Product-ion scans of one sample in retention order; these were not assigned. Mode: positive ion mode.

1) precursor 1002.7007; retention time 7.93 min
99.0461(6) 117.0877(5) 133.0847(5) 171.1370(10)
172.1105(5) 175.1362(6) 219.1181(5) 227.2029(27)
228.2101(5) 287.1382(5) 288.0957(5) 311.2951(99)
312.3005(30) 369.4228(5) 381.2899(5) 382.2689(5)
400.1043(5) 435.2761(6) 497.3609(8) 513.3563(5)
529.2894(6) 529.3604(6) 582.3759(6) 985.6664(13)
986.6867(6) 1000.2928(5) 1000.6735(17) 1002.6978(100)

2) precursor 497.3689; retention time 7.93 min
121.1036(10) 143.1060(8) 163.1509(9) 194.9668(9)
204.1160(9) 219.1446(8) 225.1509(8) 301.1755(10)
355.2499(11) 359.2754(9) 379.2478(9) 379.2816(8)
381.2773(100) 382.2836(28) 383.2919(12) 409.3192(9)
413.3007(8) 414.3036(8) 414.3950(9) 423.2835(11)
424.2983(13) 424.3576(8) 428.3273(8) 438.3117(13)
439.3172(62) 483.3961(8) 495.3421(21) 497.3625(85)

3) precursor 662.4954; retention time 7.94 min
109.0970(55) 139.0749(53) 141.1113(55) 145.1227(66)
160.0222(53) 173.1527(58) 188.1457(55) 227.1287(50)
227.1954(100) 299.1502(63) 301.1376(58) 322.2544(68)
327.2241(39) 348.2222(53) 349.2581(95) 411.2491(63)
417.1354(50) 456.4240(58) 489.4032(55) 497.3254(50)
499.1982(53) 564.5087(50) 579.4696(92) 596.2369(50)
639.5017(53) 659.5016(39) 659.5521(50) 660.4471(79)

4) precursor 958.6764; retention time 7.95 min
126.0674(6) 160.9994(5) 171.1393(10) 172.1443(5)
195.1194(6) 200.1756(5) 227.2020(18) 228.2030(8)
243.1763(6) 311.2934(100) 312.2984(7) 313.3016(7)
341.2492(5) 351.0400(6) 353.2300(6) 369.4354(5)
497.3621(5) 529.2691(5) 531.3401(5) 571.3217(5)
631.4926(5) 679.2254(5) 761.4296(5) 941.6445(9)
942.6367(8) 954.7270(6) 956.6562(24) 958.6688(82)

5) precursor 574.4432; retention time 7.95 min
131.1036(4) 141.1120(4) 142.1206(4) 145.0844(4)
155.9514(4) 162.1341(5) 203.1882(4) 225.1568(5)
235.0665(4) 286.2225(4) 311.2921(6) 320.0952(4)
333.2135(4) 364.2061(6) 365.1240(3) 530.9965(4)
537.5267(4) 553.4858(4) 554.4542(6) 570.5068(4)
571.4189(4) 572.3845(3) 572.4808(4) 574.4353(100)

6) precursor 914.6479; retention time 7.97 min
95.0876(5) 133.0870(5) 147.0956(4) 162.9173(5)
177.1255(6) 219.1210(4) 223.1417(4) 227.2020(7)
265.1393(5) 311.2942(100) 312.2998(34) 313.3000(7)
356.2705(4) 473.3642(5) 479.3306(5) 485.3737(4)
525.2123(4) 529.2802(7) 530.2820(6) 531.2759(5)
721.3309(7) 897.6168(10) 899.6220(5) 900.6002(5)
910.6409(5) 911.6376(6) 912.6356(8) 914.6373(89)

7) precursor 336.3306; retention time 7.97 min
141.0962(67) 147.1173(58) 151.0962(64) 153.1290(64)
156.1377(58) 231.2112(67) 278.2897(64) 301.2896(52)
302.2252(58) 319.3026(73) 320.2891(58) 336.3285(100)

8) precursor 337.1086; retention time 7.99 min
125.1360(4) 244.1662(5) 296.1178(4) 333.0609(4)
335.1468(4) 337.1066(100)

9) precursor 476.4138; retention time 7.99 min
105.0746(6) 107.0487(6) 107.0863(9) 109.1098(6)
111.1194(5) 117.0682(6) 119.0846(5) 121.1011(9)
123.1170(7) 133.0860(12) 142.1703(5) 148.1221(5)
149.0947(5) 149.1319(7) 161.1329(9) 163.1482(8)
175.1465(8) 177.1121(12) 195.1288(5) 201.1615(6)
203.1725(8) 223.1256(7) 239.1497(27) 327.2773(5)
337.2859(5) 442.3920(11) 463.3978(100) 474.2165(10)

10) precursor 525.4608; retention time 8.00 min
133.0870(12) 141.1621(2) 142.9378(2) 155.1782(2)
177.1131(8) 178.1168(2) 221.1387(3) 225.2576(2)
229.1436(6) 239.1480(3) 265.1664(3) 269.2845(2)
283.1762(23) 284.1792(4) 313.3105(8) 314.3121(3)
337.2720(7) 357.3352(7) 419.3723(3) 443.3083(2)
463.3957(2) 491.3703(4) 507.4250(100) 508.4279(37)
509.4276(6)

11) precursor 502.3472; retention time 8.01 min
133.0915(6) 135.0482(7) 145.0699(7) 147.0473(6)
175.0150(9) 185.1306(7) 186.1410(7) 195.1218(19)
205.1880(6) 225.1149(6) 245.1271(9) 247.1639(6)
259.8534(6) 299.2952(10) 311.2501(7) 321.2805(6)
340.2544(10) 362.2281(7) 383.3070(8) 405.3580(100)
406.3640(31) 407.3579(8) 408.3595(8) 411.3002(9)
417.7808(7) 422.3839(16) 423.3909(16) 499.3135(10)

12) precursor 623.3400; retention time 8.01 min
101.0685(4) 105.0719(4) 123.0806(4) 127.1545(5)
136.0450(4) 161.0965(20) 162.0997(4) 164.1171(5)
167.1517(4) 237.1895(3) 261.1658(4) 283.1462(4)
296.1760(3) 299.2943(4) 308.2466(4) 315.2863(4)
331.2962(4) 333.2024(4) 336.2542(4) 355.0967(4)
357.2317(3) 421.3564(4) 521.7912(5) 609.4453(4)
610.4813(4) 621.3260(4) 621.4030(5) 623.3355(100)

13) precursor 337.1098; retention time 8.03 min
95.0857(96) 141.1670(100) 142.9775(87) 149.0625(100)
161.1306(87) 167.1055(100) 169.1602(96) 196.1789(87)
245.1926(91) 315.9434(83)

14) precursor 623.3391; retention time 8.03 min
95.0857(6) 135.0433(36) 146.0740(6) 149.1353(6)
158.1214(7) 175.1519(6) 178.0979(7) 181.0365(8)
221.1445(7) 225.1240(6) 261.1274(6) 265.1587(7)
295.1676(6) 311.2222(6) 335.9591(6) 339.3200(7)
343.2242(6) 360.8294(6) 424.3697(6) 425.3122(6)
522.2775(6) 544.2633(6) 570.3478(6) 588.3402(6)
607.4349(6) 621.2770(6) 621.4109(7) 623.3336(100)

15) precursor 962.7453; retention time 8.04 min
117.0914(5) 151.1134(3) 162.1089(3) 173.1550(4)
227.1985(8) 231.1951(7) 232.2015(3) 247.1829(3)
249.2157(3) 288.1025(3) 289.2458(4) 314.2778(3)
367.2556(3) 368.4231(4) 439.3173(3) 483.3525(4)
547.2966(3) 623.3331(6) 624.3388(3) 703.4911(3)
743.5474(3) 941.6293(3) 945.6990(3) 946.7224(5)
956.6267(3) 959.6636(3) 959.7101(3) 962.7343(100)

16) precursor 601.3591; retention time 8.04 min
105.0771(9) 118.0751(13) 121.1036(7) 133.0691(8)
135.0443(18) 144.9360(8) 146.0727(19) 161.0550(7)
161.0974(100) 162.1022(12) 163.1128(7) 177.0569(8)
177.1177(7) 207.1037(8) 210.1735(8) 224.0813(14)
225.0883(7) 279.1529(7) 295.0893(8) 295.1687(31)
296.1677(14) 362.8643(7) 373.7458(7) 403.3001(7)
501.1636(7) 574.9345(7) 582.5082(6) 583.5236(7)

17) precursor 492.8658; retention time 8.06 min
109.1038(12) 115.1117(26) 117.0910(14) 133.1008(16)
143.1065(34) 161.1282(10) 173.1529(44) 175.1416(10)
185.1375(10) 193.1417(12) 214.1543(13) 231.2018(10)
243.1754(11) 244.1772(19) 289.2372(12) 291.2175(10)
298.7355(17) 301.2208(16) 481.8722(65) 482.3727(24)
482.8758(16) 483.3726(10) 484.3505(65) 484.8514(27)
485.3519(19) 490.3912(15) 490.8938(15) 492.8622(100)

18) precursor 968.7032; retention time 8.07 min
133.0871(3) 173.1533(4) 174.1641(3) 227.2025(4)
231.1902(3) 233.1835(2) 309.2299(2) 347.2732(2)
381.2745(2) 385.1782(2) 441.3448(2) 497.3566(2)
529.3488(2) 543.4106(2) 607.3864(2) 617.4506(2)
751.4617(2) 873.4937(2) 922.6125(2) 932.9680(2)
963.2576(2) 963.7455(6) 964.6274(4) 964.7375(20)
965.6291(3) 965.7400(12) 967.1169(4) 968.6957(100)

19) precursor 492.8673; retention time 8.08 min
115.1113(31) 117.0918(12) 149.1354(13) 153.1290(11)
173.1534(55) 174.1563(12) 175.1299(12) 214.1534(13)
231.1972(34) 233.1743(13) 243.1780(27) 261.2057(11)
269.7177(11) 272.1978(21) 289.2412(15) 291.2205(11)
299.2363(13) 327.7684(10) 429.2977(12) 463.3702(12)
481.8698(78) 482.3708(46) 482.8711(12) 484.3491(76)
484.8475(69) 490.3841(26) 490.8850(20) 492.8621(100)

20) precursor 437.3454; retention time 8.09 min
119.0882(7) 121.0730(7) 133.1008(12) 137.0984(7)
148.1125(8) 149.1014(7) 149.1257(6) 156.9985(7)
160.1227(7) 170.8685(7) 173.0951(7) 173.1317(6)
196.1372(9) 197.1297(7) 199.1489(6) 215.1601(11)
223.1477(6) 226.1693(7) 229.1902(8) 231.1689(7)
285.1874(8) 325.2801(7) 338.0286(7) 376.3445(8)
410.7644(7) 420.3533(7) 421.3608(7) 437.3405(100)

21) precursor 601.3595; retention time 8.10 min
84.8922(7) 95.0876(7) 107.0487(8) 107.0857(9)
109.1031(7) 119.0470(7) 135.0450(100) 141.1171(8)
175.1360(7) 188.1237(8) 195.1193(7) 201.1273(7)
202.1211(8) 227.2042(8) 271.2079(7) 285.2511(7)
294.1778(7) 294.2733(7) 298.2188(7) 321.1523(7)
326.2717(8) 341.2894(7) 361.2713(7) 441.1606(7)
453.1971(7) 553.4294(8) 582.4990(13) 598.4911(7)

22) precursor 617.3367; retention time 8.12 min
111.0555(6) 142.9357(10) 145.0986(5) 195.0499(7)
227.1984(5) 228.1919(5) 237.0763(6) 239.0935(7)
265.1024(7) 283.1061(6) 283.2567(6) 313.7385(7)
337.1054(8) 381.2857(6) 387.3229(5) 405.2934(6)
423.3258(5) 423.4035(6) 447.2532(5) 480.3974(5)
497.3771(15) 498.3903(5) 537.4340(6) 538.4676(8)
539.3115(5) 615.1620(5) 615.4446(8) 617.3320(100)

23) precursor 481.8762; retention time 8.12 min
99.0243(38) 115.1131(67) 133.0984(34) 173.1549(100)
175.1327(62) 177.1149(36) 203.1569(41) 204.1556(40)
214.1519(40) 223.0733(34) 231.1962(48) 247.2452(34)
259.2409(36) 269.7149(40) 270.2139(45) 270.7137(41)
272.1943(40) 289.2390(47) 298.7435(60) 307.2122(40)
307.2419(59) 313.2668(34) 327.7630(40) 394.2478(48)
463.4032(48) 479.2444(67) 479.3489(59) 480.2405(36)

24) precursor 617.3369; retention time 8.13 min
133.0870(4) 142.9401(4) 144.1066(4) 163.0721(4)
187.1135(4) 269.1917(4) 275.1578(4) 286.0779(4)
287.1425(4) 304.2991(4) 322.2401(4) 347.1434(4)
367.1183(4) 406.3183(4) 418.2405(4) 431.7533(4)
455.0785(4) 493.3563(4) 497.3810(15) 499.3831(4)
513.3764(5) 537.3284(4) 538.3796(4) 539.4713(7)
560.9149(4) 563.8617(4) 563.8994(5) 617.3280(100)

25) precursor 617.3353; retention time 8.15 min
116.0552(7) 142.9566(7) 143.9371(7) 162.1366(6)
227.2050(5) 239.0882(6) 243.1249(6) 259.1490(5)
289.2543(7) 293.1627(6) 307.3134(8) 309.1249(6)
310.2262(6) 361.2726(6) 365.1438(7) 426.3503(7)
461.2746(6) 469.3543(6) 493.3546(7) 497.3889(21)
513.3796(7) 514.3677(6) 531.3492(6) 538.4634(12)
552.1956(6) 574.9008(6) 614.4721(6) 617.3311(100)

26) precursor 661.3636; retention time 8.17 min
124.0818(4) 126.1031(3) 142.9379(5) 146.0942(3)
171.1363(3) 195.0623(6) 215.1718(3) 222.0797(4)
229.1455(3) 239.0876(5) 244.1197(4) 252.1587(4)
265.1037(4) 287.1444(4) 333.2243(3) 343.1800(3)
344.2157(3) 344.9021(3) 378.6699(4) 467.3785(4)
541.4079(21) 542.4131(5) 581.4213(3) 643.4514(3)
651.4471(4) 653.9817(3) 659.4716(16) 661.3571(100)

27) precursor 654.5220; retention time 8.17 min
122.0791(9) 133.0938(9) 153.0502(8) 163.1533(8)
227.2046(10) 233.0682(6) 233.1806(9) 258.1353(8)
272.2206(7) 311.2948(100) 312.2972(11) 347.2359(8)
381.1228(9) 397.3687(8) 443.8080(7) 512.0910(7)
515.3920(11) 553.3734(7) 575.3874(7) 591.4692(8)
596.3871(7) 637.4933(27) 638.4827(16) 639.4209(9)
651.4460(11) 651.4911(9) 652.4449(13) 652.9449(9)

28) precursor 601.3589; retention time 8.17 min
117.0962(10) 133.0961(10) 135.0452(28) 141.1174(9)
149.0552(8) 189.0582(23) 190.0555(13) 215.1069(24)
215.1367(9) 216.1089(8) 216.1440(8) 227.1091(9)
227.1989(16) 239.1503(8) 241.0856(20) 256.1167(17)
279.2424(9) 295.0970(20) 295.1847(9) 308.1888(10)
390.2631(9) 407.2983(10) 471.2162(100) 472.2149(23)
542.3829(9) 551.9105(9) 552.8918(19) 599.4443(11)

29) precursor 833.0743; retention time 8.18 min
132.0774(6) 133.0856(5) 134.0842(5) 165.1606(6)
225.1299(7) 227.1360(6) 227.2010(100) 228.2054(17)
247.1734(6) 251.1621(7) 255.2278(5) 265.1069(6)
283.2617(8) 287.1431(7) 298.7547(5) 327.1999(6)
331.1668(6) 339.1201(6) 357.1899(5) 437.2339(6)
444.3527(6) 702.3994(8) 735.5200(7) 823.5938(6)
829.6116(7) 830.6201(7) 831.5505(9) 833.0641(51)

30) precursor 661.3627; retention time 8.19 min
133.0865(2) 142.9386(3) 177.1124(4) 195.0603(3)
210.1173(2) 226.1034(2) 229.1389(2) 239.0864(2)
240.0919(2) 243.1214(3) 265.1049(2) 287.1441(2)
334.7903(2) 337.1023(2) 361.2625(3) 497.3694(2)
541.4100(14) 542.4043(5) 543.4235(2) 581.4001(2)
582.4062(3) 650.9681(3) 651.4684(5) 651.9716(2)
653.4657(2) 653.9626(2) 659.4816(5) 661.3558(100)

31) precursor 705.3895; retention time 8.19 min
107.0878(3) 129.0695(3) 142.9394(2) 144.0922(2)
165.0813(3) 195.0617(4) 221.0764(2) 233.1013(2)
250.2240(3) 280.1534(3) 283.1145(4) 287.1473(3)
317.2415(3) 327.1479(3) 344.8910(3) 365.1399(9)
365.3109(3) 382.0431(3) 406.3064(3) 444.2813(3)
492.2834(3) 541.4191(5) 585.4329(19) 586.4382(10)
587.4313(7) 601.4174(4) 625.4266(3) 705.3807(100)

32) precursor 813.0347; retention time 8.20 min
107.0816(6) 159.0979(6) 165.0916(5) 192.1123(5)
195.1229(6) 200.1783(5) 221.1421(6) 224.1555(5)
227.2009(100) 228.2042(26) 233.1165(5) 239.0733(6)
240.1875(5) 251.1935(5) 255.2352(7) 289.1696(6)
337.1079(6) 359.2727(7) 557.3746(7) 573.1572(5)
730.5388(7) 782.5080(6) 802.0381(7) 808.5204(6)
809.5895(7) 810.5461(50) 811.0485(56) 813.0280(50)

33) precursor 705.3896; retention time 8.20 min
135.1176(2) 142.9381(1) 195.0616(1) 239.0900(2)
240.0920(1) 244.1268(1) 265.1027(2) 283.1141(3)
287.1498(1) 309.1297(2) 361.2665(1) 365.1331(4)
366.1398(1) 541.3958(1) 585.4312(15) 586.4363(6)
587.4365(4) 601.4263(1) 603.4531(2) 604.4500(3)
605.4522(2) 606.4562(1) 617.3306(2) 626.4783(1)
628.5231(1) 702.4540(1) 703.5043(1) 705.3830(100)

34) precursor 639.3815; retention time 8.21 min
133.0834(8) 147.0835(6) 210.1186(7) 232.1311(5)
253.2870(5) 256.1778(5) 287.1750(5) 299.2600(5)
355.2542(7) 355.7922(9) 361.7288(5) 397.2419(6)
502.8219(5) 554.4606(6) 556.4704(8) 559.4171(100)
560.4223(43) 560.5051(5) 561.4242(13) 562.4743(5)
628.9529(16) 629.4542(13) 629.7050(6) 629.9581(13)
632.4419(9) 635.9016(6) 636.4789(7) 637.4606(14)

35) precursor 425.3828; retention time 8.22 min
116.0680(6) 119.0817(5) 125.0582(6) 127.0716(7)
135.1176(7) 152.9986(6) 171.0374(6) 203.1768(6)
246.2178(5) 271.2538(6) 301.1305(5) 317.1354(6)
339.1808(6) 341.2000(7) 342.2008(6) 359.2067(17)
361.2067(6) 362.1940(5) 377.2195(18) 378.2246(6)
379.2149(9) 385.2844(12) 395.2252(8) 398.2312(8)
407.3707(14) 423.1883(6) 423.2177(6) 423.3215(100)

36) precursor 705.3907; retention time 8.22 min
107.0089(1) 116.0531(1) 175.1046(1) 195.0613(2)
203.1400(1) 239.0889(5) 283.2602(1) 309.1312(4)
325.2198(1) 337.2724(2) 365.1342(2) 377.3326(1)
405.2933(1) 541.4072(1) 585.4323(21) 586.4373(7)
587.4421(2) 601.4242(2) 603.4406(1) 604.4451(2)
605.4517(3) 625.4164(1) 625.4907(2) 626.4300(2)
627.4971(2) 682.4919(2) 703.4546(1) 705.3839(100)

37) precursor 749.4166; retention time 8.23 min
115.1107(8) 173.0925(3) 173.1563(9) 227.2010(8)
228.2029(4) 231.1983(3) 233.1788(4) 255.2337(3)
256.1620(3) 283.1128(5) 308.2343(3) 328.2602(3)
328.7682(3) 347.2857(3) 405.3151(3) 463.3619(3)
629.4607(30) 630.4600(10) 631.4667(3) 645.4570(4)
647.4664(3) 648.4764(10) 649.4810(7) 650.4714(3)
743.0617(3) 746.9900(4) 747.4821(10) 749.4070(100)

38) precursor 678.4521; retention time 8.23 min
109.1053(6) 111.1227(6) 154.1023(7) 160.1177(6)
192.1813(7) 233.2108(6) 270.2202(6) 278.2102(6)
283.2559(6) 317.1709(6) 325.7005(7) 329.2334(6)
337.1013(7) 355.2357(6) 365.1352(11) 383.1361(7)
417.3059(6) 425.3780(7) 480.2016(6) 581.4600(28)
582.4671(8) 598.4893(100) 599.4921(28) 600.4929(13)
603.4437(26) 621.4011(6) 675.4783(11) 676.6061(7)

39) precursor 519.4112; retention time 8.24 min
115.1154(18) 117.0904(23) 173.1533(35) 174.1559(15)
210.1156(10) 214.1539(13) 231.1907(16) 232.2049(13)
233.1778(13) 269.7179(15) 289.2291(14) 298.7368(14)
299.2448(14) 311.2938(43) 357.2881(16) 366.2842(10)
405.3305(12) 485.3462(10) 510.8274(11) 510.8912(90)
511.3928(69) 511.8925(31) 513.3272(16) 513.3701(52)
513.8719(27) 516.3874(10) 517.3364(11) 519.4058(100)

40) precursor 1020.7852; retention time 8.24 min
115.0720(3) 116.1172(3) 121.1035(3) 173.1563(5)
195.1415(3) 203.0747(3) 229.0938(3) 231.1959(6)
233.1743(3) 253.2174(3) 291.2084(3) 295.2085(3)
304.1567(3) 323.1292(3) 347.2864(4) 383.1981(3)
415.2774(3) 531.4177(3) 543.4841(3) 620.7269(3)
767.7347(3) 818.2674(3) 828.9770(3) 882.4896(4)
1003.8199(3) 1004.7581(6) 1017.6645(4) 1020.7751(100)

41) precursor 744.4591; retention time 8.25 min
173.1524(9) 177.1149(6) 214.1514(10) 227.1269(8)
227.2016(35) 228.2033(10) 231.1935(11) 233.1747(7)
234.1771(10) 243.1754(14) 255.2303(8) 256.2477(6)
261.2044(6) 289.2354(8) 299.2565(5) 414.2530(6)
485.3603(7) 538.4459(7) 629.4675(10) 643.5086(8)
647.4686(100) 648.4747(45) 649.4764(25) 661.7068(6)
663.4307(10) 718.4821(6) 736.0001(6) 736.4984(6)

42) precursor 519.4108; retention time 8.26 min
115.1122(19) 117.0913(24) 173.1536(32) 174.1595(10)
175.1312(11) 214.1567(6) 215.1251(6) 231.1959(13)
233.1747(5) 241.2009(7) 243.1773(13) 269.7206(20)
270.2206(9) 272.1965(10) 298.7411(12) 301.7228(6)
330.7501(5) 384.3160(6) 405.3235(7) 510.8929(100)
511.3959(72) 511.8935(18) 512.3907(7) 513.3688(31)
513.8730(20) 514.3781(7) 517.3748(6) 519.4085(78)

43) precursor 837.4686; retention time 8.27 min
175.9922(6) 219.2210(6) 266.2249(7) 269.7202(7)
271.1915(8) 275.0621(8) 288.1529(7) 298.7375(6)
378.1941(6) 397.2656(7) 449.3201(6) 575.3917(7)
624.9246(7) 635.4003(7) 717.5109(46) 718.5144(19)
719.5217(9) 735.5167(15) 736.1650(9) 736.5276(18)
737.5357(13) 738.9998(6) 755.4776(7) 757.5593(8)
772.4757(7) 826.0546(7) 835.6022(9) 837.4595(100)

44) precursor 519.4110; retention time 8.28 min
115.1125(10) 117.0921(10) 173.1535(38) 174.1552(5)
214.1564(9) 231.1956(10) 232.1988(5) 233.1754(6)
241.1988(4) 243.1763(3) 251.1818(4) 269.7194(11)
272.1953(7) 289.2368(6) 298.7389(13) 301.2194(4)
327.7610(10) 330.2412(4) 347.2785(4) 405.3185(4)
510.8921(100) 511.3926(49) 511.8927(18) 512.3986(7)
513.3705(34) 513.8725(20) 514.8729(3) 519.4048(58)

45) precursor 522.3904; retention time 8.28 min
115.1118(19) 117.0901(18) 173.1536(66) 174.1541(11)
175.1340(15) 214.1552(8) 231.1957(20) 233.1746(14)
241.1983(13) 243.1766(16) 269.7234(11) 270.2225(9)
272.1976(13) 272.7040(8) 299.2396(17) 327.7690(7)
328.2616(8) 330.2391(12) 510.8917(95) 511.3928(81)
511.8989(27) 513.3707(62) 513.8718(43) 514.3774(25)
519.4062(44) 519.9069(48) 520.4072(20) 522.3846(100)

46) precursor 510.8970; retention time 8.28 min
115.1122(65) 117.0912(21) 173.1550(100) 175.1349(41)
175.1559(13) 203.1668(15) 214.1543(22) 231.1996(15)
232.1872(16) 233.1770(16) 241.2001(19) 243.1614(17)
251.1861(19) 269.7169(21) 270.2185(24) 289.2393(25)
298.7336(13) 327.7668(14) 330.2478(12) 349.2591(11)
369.2615(18) 388.2823(11) 405.3267(14) 502.3849(14)
507.3938(12) 508.3972(80) 509.3942(25) 510.8920(34)

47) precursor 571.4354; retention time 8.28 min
102.0704(8) 124.0774(8) 151.1109(8) 155.1753(9)
177.1097(15) 199.1305(10) 208.1319(8) 221.1391(8)
243.1732(9) 264.2692(13) 270.2299(8) 296.2069(9)
337.1007(15) 357.2093(8) 421.2465(8) 469.3801(12)
544.3793(9) 553.4365(11) 562.9119(17) 563.4172(14)
563.9208(10) 564.4045(12) 565.3845(9) 565.8994(13)
568.3743(9) 569.3889(8) 569.4301(11) 571.4288(100)

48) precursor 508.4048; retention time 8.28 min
115.1123(21) 116.0766(9) 116.1173(18) 117.0909(41)
118.0945(9) 121.1036(9) 125.0982(17) 137.1333(12)
143.1051(10) 173.1547(100) 174.1557(17) 175.1334(22)
191.1810(21) 194.9445(12) 199.1277(10) 203.1697(9)
231.1974(33) 232.1927(12) 233.1732(18) 243.1453(9)
261.2013(9) 289.2354(21) 323.2758(10) 347.2794(13)
351.2598(9) 405.3177(21) 467.8007(11) 471.8385(9)

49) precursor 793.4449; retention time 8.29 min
133.0618(6) 239.0891(17) 239.1503(7) 248.0776(8)
257.1907(7) 271.2767(7) 287.1717(7) 325.1875(7)
329.2225(8) 332.1764(7) 365.1297(10) 405.3026(7)
465.3314(8) 479.3503(7) 483.2910(6) 585.4360(8)
590.1887(8) 673.4846(22) 674.4808(13) 675.4867(7)
691.4993(9) 692.4894(9) 693.5092(7) 738.4650(8)
784.0050(7) 791.0159(15) 791.5468(9) 793.4337(100)

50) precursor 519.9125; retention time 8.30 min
115.1133(33) 117.0919(11) 173.1537(57) 174.1569(12)
175.1325(9) 212.1759(7) 214.1548(9) 231.1953(19)
233.1762(10) 243.1750(15) 269.7199(25) 270.2209(7)
272.1985(11) 278.7178(7) 289.2430(10) 290.2418(6)
298.7414(17) 301.2139(10) 327.7582(8) 385.8043(6)
510.8940(100) 511.3927(88) 511.8955(30) 512.4016(9)
513.3710(59) 513.8699(28) 514.3694(11) 519.9082(33)

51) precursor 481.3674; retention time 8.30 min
141.1103(7) 155.1827(10) 172.1417(7) 174.1534(8)
199.1445(7) 227.2049(7) 229.1480(7) 265.2559(10)
305.8095(8) 327.2162(8) 340.1959(8) 381.2725(9)
426.7444(10) 435.3695(17) 439.3920(10) 445.2919(7)
478.3690(7) 479.2367(7) 479.3516(36) 481.3647(100)

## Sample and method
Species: Homo sapiens
MS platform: maXis
Run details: material: skin swab
Dataset: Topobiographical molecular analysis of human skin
